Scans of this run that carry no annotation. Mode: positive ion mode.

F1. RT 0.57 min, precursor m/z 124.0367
89.9379,0.063
100.0202,0.050
119.0358,0.091
124.0386,1.000

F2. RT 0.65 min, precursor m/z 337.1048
82.9475,0.104
159.0093,0.090
178.9465,0.076
180.1118,0.080
191.9703,0.049
248.0038,0.097
258.1553,0.080
273.1269,0.069
277.2110,0.073
302.0571,0.073
303.9925,0.076
315.8184,0.049
321.9279,0.069
337.1090,1.000

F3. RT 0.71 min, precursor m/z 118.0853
98.9763,0.087
100.0763,0.080
118.0867,1.000

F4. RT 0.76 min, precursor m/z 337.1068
124.9309,0.047
154.0880,0.047
188.9700,0.117
189.0434,0.056
228.9892,0.088
312.9307,0.053
315.0056,0.073
315.0320,0.035
317.0125,0.056
337.1068,1.000

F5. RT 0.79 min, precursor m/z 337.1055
84.9619,0.105
124.0402,0.089
203.0155,0.109
225.0405,0.073
236.9466,0.081
237.0154,0.097
237.1075,0.089
252.0040,0.081
279.1224,0.081
296.9487,0.113
313.0872,0.081
333.0096,0.093
335.2061,0.093
337.1049,1.000

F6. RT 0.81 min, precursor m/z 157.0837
93.0672,0.037
98.9752,0.133
115.9622,0.046
116.9631,0.047
116.9852,0.037
125.0030,0.072
133.9643,0.040
140.0061,0.058
142.9683,0.063
148.0206,0.039
150.9675,0.046
150.9892,0.051
153.0049,0.077
157.0834,1.000

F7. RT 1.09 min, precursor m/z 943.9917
175.0390,0.078
214.0436,0.068
271.0388,0.112
480.7779,0.088
577.9311,0.058
594.9928,0.064
704.7447,0.068
721.8167,0.098
736.7729,0.085
749.6563,0.061
769.8773,0.085
931.8264,0.061
939.5129,0.139
943.9932,1.000

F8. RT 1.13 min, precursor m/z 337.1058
154.9797,0.639
206.9779,0.500
215.0336,0.611
227.0086,0.722
256.8865,0.805
260.8837,0.833
291.1056,0.694
293.0656,0.805
310.9261,1.000
310.9816,0.611
313.2008,0.944
317.1730,0.639
318.0795,0.500
325.0352,0.916

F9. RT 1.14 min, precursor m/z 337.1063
101.0205,0.137
140.0567,0.075
140.9660,0.069
155.0014,0.078
181.0877,0.072
200.8084,0.072
204.9357,0.078
213.0136,0.072
224.0294,0.069
225.0344,0.072
228.8903,0.065
328.8856,0.078
335.1918,0.056
337.1062,1.000

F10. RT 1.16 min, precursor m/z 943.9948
194.9046,0.088
328.7782,0.088
384.9059,0.092
401.8947,0.135
402.8767,0.072
442.9024,0.092
575.7062,0.076
610.7863,0.076
623.8321,0.072
657.9808,0.080
659.9767,0.092
692.9487,0.076
771.5695,0.088
943.9905,1.000

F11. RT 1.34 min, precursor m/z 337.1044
86.0975,0.074
151.1147,0.061
174.9877,0.074
198.9621,0.066
200.8576,0.064
241.0744,0.059
258.0758,0.069
267.0392,0.064
271.0424,0.064
275.0021,0.088
308.9278,0.064
331.2144,0.064
335.1999,0.061
337.1025,1.000

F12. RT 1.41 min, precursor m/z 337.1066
116.9874,0.076
125.0320,0.091
158.9993,0.072
181.0863,0.110
187.9522,0.091
209.0814,0.136
237.0970,0.068
245.0499,0.091
294.9235,0.087
301.1288,0.064
335.2390,0.095
337.1056,1.000

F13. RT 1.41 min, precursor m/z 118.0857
115.0181,0.051
118.0855,1.000

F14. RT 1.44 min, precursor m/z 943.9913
175.9897,0.053
291.9016,0.083
414.7133,0.067
572.7753,0.056
616.9044,0.056
622.7161,0.051
661.7194,0.053
701.9260,0.051
725.0672,0.072
732.6252,0.051
735.6741,0.080
757.7142,0.067
941.4913,0.091
943.9895,1.000

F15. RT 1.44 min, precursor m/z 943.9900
321.9286,0.047
329.0658,0.068
329.1880,0.053
340.8031,0.060
410.7975,0.053
416.1445,0.047
467.9303,0.040
667.2508,0.047
687.8403,0.043
694.6797,0.045
733.7290,0.047
766.8297,0.043
942.0095,0.064
943.9885,1.000

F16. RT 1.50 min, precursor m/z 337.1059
114.1014,0.100
147.1155,0.072
193.0971,0.075
242.0546,0.103
267.9039,0.062
269.9818,0.050
275.0793,0.056
277.2043,0.041
297.2106,0.041
314.1333,0.066
317.0811,0.084
337.1060,1.000

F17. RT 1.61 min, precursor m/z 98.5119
78.9794,0.136
87.0035,0.586
88.0212,0.207
96.0103,1.000

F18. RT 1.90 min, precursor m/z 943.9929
235.9572,0.085
246.9275,0.063
247.9316,0.053
248.9194,0.065
419.8703,0.058
520.7923,0.065
566.7740,0.058
708.6504,0.063
723.4153,0.080
822.8603,0.056
847.5045,0.065
889.3085,0.077
935.6426,0.056
943.9869,1.000

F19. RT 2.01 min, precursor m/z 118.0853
102.0583,0.106
104.5151,0.041
118.0883,1.000

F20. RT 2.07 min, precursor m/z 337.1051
121.0706,0.055
176.0268,0.052
247.9427,0.052
251.0365,0.124
256.0682,0.092
263.0897,0.075
288.8857,0.049
293.1275,0.063
296.9230,0.069
301.2644,0.063
311.1657,0.049
320.1446,0.078
335.2535,0.046
337.1036,1.000

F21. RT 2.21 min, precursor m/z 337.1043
121.1006,0.098
186.9683,0.074
209.0759,0.086
210.0794,0.160
249.0744,0.119
271.0611,0.053
275.1472,0.094
295.0634,0.107
315.0149,0.094
317.8751,0.082
331.2181,0.078
337.1077,1.000

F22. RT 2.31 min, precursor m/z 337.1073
82.0274,0.047
183.0672,0.057
187.1165,0.068
193.9848,0.055
206.0804,0.070
246.9673,0.053
258.8661,0.062
302.9739,0.074
303.0182,0.049
311.1753,0.053
314.0221,0.066
334.0651,0.053
335.2263,0.110
337.1033,1.000

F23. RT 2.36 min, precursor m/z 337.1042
112.9913,0.054
139.9994,0.047
210.1145,0.047
223.1007,0.040
235.0937,0.044
236.0620,0.037
246.0531,0.054
251.1252,0.047
291.0510,0.060
295.2153,0.068
300.1295,0.084
318.0139,0.040
334.9795,0.037
337.1066,1.000

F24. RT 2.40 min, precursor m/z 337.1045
95.0392,0.045
115.9981,0.060
127.0380,0.056
149.0272,0.047
197.1156,0.060
232.0904,0.058
271.1118,0.045
303.1328,0.049
314.9764,0.051
325.0580,0.056
335.1368,0.067
335.1822,0.051
335.2195,0.054
337.1041,1.000

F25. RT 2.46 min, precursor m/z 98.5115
87.0037,0.384
96.0093,1.000

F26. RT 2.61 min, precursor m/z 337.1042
123.0432,0.067
135.0513,0.080
167.0148,0.067
177.1428,0.080
217.9780,0.065
227.1754,0.065
233.0733,0.077
239.9178,0.072
248.0712,0.075
258.8430,0.072
269.0776,0.080
313.0892,0.070
335.2024,0.067
337.1050,1.000

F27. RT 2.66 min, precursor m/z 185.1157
98.9734,0.066
110.0937,0.070
116.0264,0.098
116.9888,0.105
117.9745,0.086
149.1300,0.117
152.0405,0.102
159.0740,0.066
161.9700,0.074
162.0352,0.062
163.0167,0.121
164.0394,0.082
181.0337,0.082
185.1151,1.000

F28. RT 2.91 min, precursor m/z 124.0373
110.0274,0.088
111.0260,0.097
124.0373,1.000

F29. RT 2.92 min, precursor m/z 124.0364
79.9884,0.050
109.0279,0.071
111.0128,0.063
112.0416,0.050
119.0148,0.058
122.0519,0.079
124.0386,1.000

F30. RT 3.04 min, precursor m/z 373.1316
91.0524,0.090
123.0440,0.093
138.1291,0.075
151.0401,1.000
151.0711,0.110
152.0455,0.087
173.0612,0.107
191.0902,0.084
207.0735,0.104
249.1022,0.081
251.9723,0.078
255.1063,0.116
263.0827,0.075
283.1774,0.093

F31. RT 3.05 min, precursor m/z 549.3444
136.0741,0.122
151.0443,0.068
195.0918,0.063
225.1391,0.264
239.1502,0.066
240.1593,0.078
253.1676,0.060
286.1620,0.074
299.1777,1.000
300.1825,0.587
301.1864,0.110
424.2659,0.085
547.3295,0.341
549.3419,0.326

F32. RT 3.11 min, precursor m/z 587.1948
115.0547,0.143
137.0598,0.229
147.0435,0.236
151.0386,1.000
152.0432,0.166
175.0469,0.261
211.0722,0.198
265.0944,0.143
299.1407,0.182
340.1054,0.146
392.1999,0.153
463.1433,0.175
466.2424,0.201
587.1912,0.490

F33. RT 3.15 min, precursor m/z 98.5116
77.9972,0.123
87.0034,0.495
88.0240,0.068
90.9502,0.055
95.0106,0.107
96.0094,1.000

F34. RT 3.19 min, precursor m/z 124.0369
84.0114,0.097
90.9472,0.071
113.0537,0.082
124.0384,1.000

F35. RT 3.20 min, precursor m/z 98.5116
79.0193,0.103
87.0044,1.000
90.9483,0.083
96.0089,0.373
96.0880,0.063
97.0090,0.200

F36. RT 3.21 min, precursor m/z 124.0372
83.0603,0.108
115.0034,0.080
124.0385,1.000

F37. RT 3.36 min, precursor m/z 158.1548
91.0535,0.086
94.0659,0.056
100.1074,0.061
102.0898,0.124
102.1053,0.061
116.9922,0.068
133.9735,0.043
134.9930,0.091
140.1150,0.063
146.0852,0.106
158.1554,1.000

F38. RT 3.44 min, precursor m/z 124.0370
102.0155,0.124
124.0368,1.000

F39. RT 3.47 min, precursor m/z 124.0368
80.0485,0.056
83.0619,0.106
109.0326,0.111
124.0389,1.000

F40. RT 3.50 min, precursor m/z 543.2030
123.0519,0.063
137.0621,0.095
151.0401,1.000
152.0457,0.067
191.0703,0.092
247.0910,0.061
262.1175,0.070
301.0812,0.081
322.1179,0.090
359.1261,0.194
391.1641,0.076
443.0250,0.081
507.4861,0.140
508.0006,0.063

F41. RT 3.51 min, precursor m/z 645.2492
137.0614,0.281
175.0763,0.180
187.0728,0.150
201.0894,0.198
265.0836,0.133
291.1010,0.122
297.1131,1.000
298.1159,0.197
307.0945,0.180
309.1196,0.122
321.1158,0.155
333.1122,0.155
335.1203,0.141
521.1904,0.166

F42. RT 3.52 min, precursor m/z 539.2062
137.0596,1.000
151.0394,0.621
175.0791,0.288
191.0714,0.807
193.0864,0.294
218.0736,0.350
255.0820,0.242
317.1183,0.317
321.1135,0.444
332.1019,0.248
333.1133,0.454
335.1301,0.497
349.1406,0.510
359.1315,0.297

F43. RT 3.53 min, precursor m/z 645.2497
137.0591,0.133
187.0758,0.099
201.0933,0.206
233.0635,0.092
265.0850,0.100
297.1127,1.000
298.1201,0.104
303.1031,0.111
307.0965,0.097
321.1118,0.100
333.1136,0.152
335.1264,0.183
495.1832,0.081
521.1966,0.206

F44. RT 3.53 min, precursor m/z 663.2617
137.0592,1.000
151.0384,0.510
191.0711,0.126
222.0633,0.130
248.0786,0.122
265.0919,0.116
291.1001,0.166
297.1145,0.863
323.1324,0.138
335.1236,0.143
347.1293,0.192
483.1741,0.116
539.2059,0.175
663.2594,0.196

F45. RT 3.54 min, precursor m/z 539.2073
137.0604,0.691
151.0406,0.239
163.0766,0.224
175.0768,0.298
187.0752,0.252
191.0710,1.000
321.1137,0.563
333.1129,0.455
335.1283,0.482
347.1339,0.413
349.1462,0.437
511.2153,0.276
521.1971,0.569
539.2112,0.705

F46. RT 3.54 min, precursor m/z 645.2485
137.0622,0.274
187.0758,0.170
201.0925,0.195
237.0917,0.104
265.0865,0.131
282.0906,0.165
297.1121,1.000
298.1191,0.095
303.1030,0.136
321.1197,0.139
333.1167,0.191
335.1277,0.218
521.1962,0.185
645.2474,0.122

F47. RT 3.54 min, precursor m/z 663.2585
137.0599,1.000
151.0413,0.424
191.0690,0.141
237.0922,0.101
277.0797,0.115
297.1116,0.214
298.1183,0.114
307.0966,0.100
309.1118,0.130
323.1242,0.187
335.1299,0.217
359.1317,0.101
521.1923,0.101
663.2539,0.108

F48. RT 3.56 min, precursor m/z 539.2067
137.0579,0.711
151.0389,1.000
191.0708,0.668
193.0858,0.238
317.1166,0.229
321.1127,0.555
322.1210,0.278
333.1122,0.533
335.1290,0.578
347.1289,0.561
349.1460,0.575
359.1253,0.224
511.2069,0.289
521.2028,0.283

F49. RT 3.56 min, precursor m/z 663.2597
137.0600,1.000
138.0623,0.231
151.0399,0.966
175.0739,0.213
191.0688,0.255
273.0895,0.143
291.1076,0.164
292.1128,0.234
297.1134,0.493
309.1238,0.197
317.1169,0.158
321.1133,0.296
335.1271,0.223
663.2607,0.184

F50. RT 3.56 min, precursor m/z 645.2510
151.0738,0.118
233.0655,0.159
265.0825,0.138
267.0691,0.120
282.0920,0.194
297.1138,1.000
298.1085,0.143
303.1062,0.155
306.0935,0.157
321.1136,0.211
333.1100,0.130
335.1246,0.136
347.1294,0.172
521.1966,0.147

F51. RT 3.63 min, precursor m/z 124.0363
109.0222,0.082
112.0410,0.076
113.9627,0.110
124.0384,1.000

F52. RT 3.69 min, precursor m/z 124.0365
82.0130,0.088
124.0374,1.000

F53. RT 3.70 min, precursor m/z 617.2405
151.0371,0.358
171.0431,0.119
179.0696,0.110
181.0655,0.121
231.0656,0.243
245.9367,0.141
259.1016,0.110
447.1440,0.153
448.1456,0.133
493.1896,0.188
553.1859,0.127
571.1990,0.213
599.2251,0.110
617.2418,1.000

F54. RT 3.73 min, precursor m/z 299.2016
89.0612,0.129
119.0846,0.201
129.0729,0.096
133.0637,0.139
145.0984,0.257
155.0818,0.139
169.0951,0.116
178.9767,0.096
193.1185,0.086
195.0691,0.086
209.0965,0.089
222.0107,0.092
297.1128,0.102
299.2034,1.000

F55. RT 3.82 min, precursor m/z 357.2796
85.0647,0.067
107.0843,0.125
131.0955,0.067
195.1307,0.101
203.1818,0.117
221.1575,0.085
222.1615,0.079
224.1099,0.079
233.1206,0.071
243.1735,0.085
247.1700,0.129
261.1849,0.151
275.2021,0.075
357.2821,1.000

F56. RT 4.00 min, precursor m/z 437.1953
203.1796,0.083
217.1941,0.057
293.1065,0.095
333.0938,0.057
370.9774,0.053
372.9463,0.110
388.9591,0.064
403.1980,0.091
411.1552,0.076
437.1969,1.000

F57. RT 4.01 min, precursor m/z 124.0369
95.0497,0.112
107.9503,0.081
112.0342,0.074
124.0381,1.000

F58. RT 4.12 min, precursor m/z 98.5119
87.0039,0.599
89.9621,0.110
96.0103,1.000

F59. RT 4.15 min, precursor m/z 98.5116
87.0043,1.000
88.0134,0.116
90.9476,0.097
96.0081,0.892

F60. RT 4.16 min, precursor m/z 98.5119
86.0048,0.124
87.0041,0.744
95.0123,0.108
96.0097,1.000
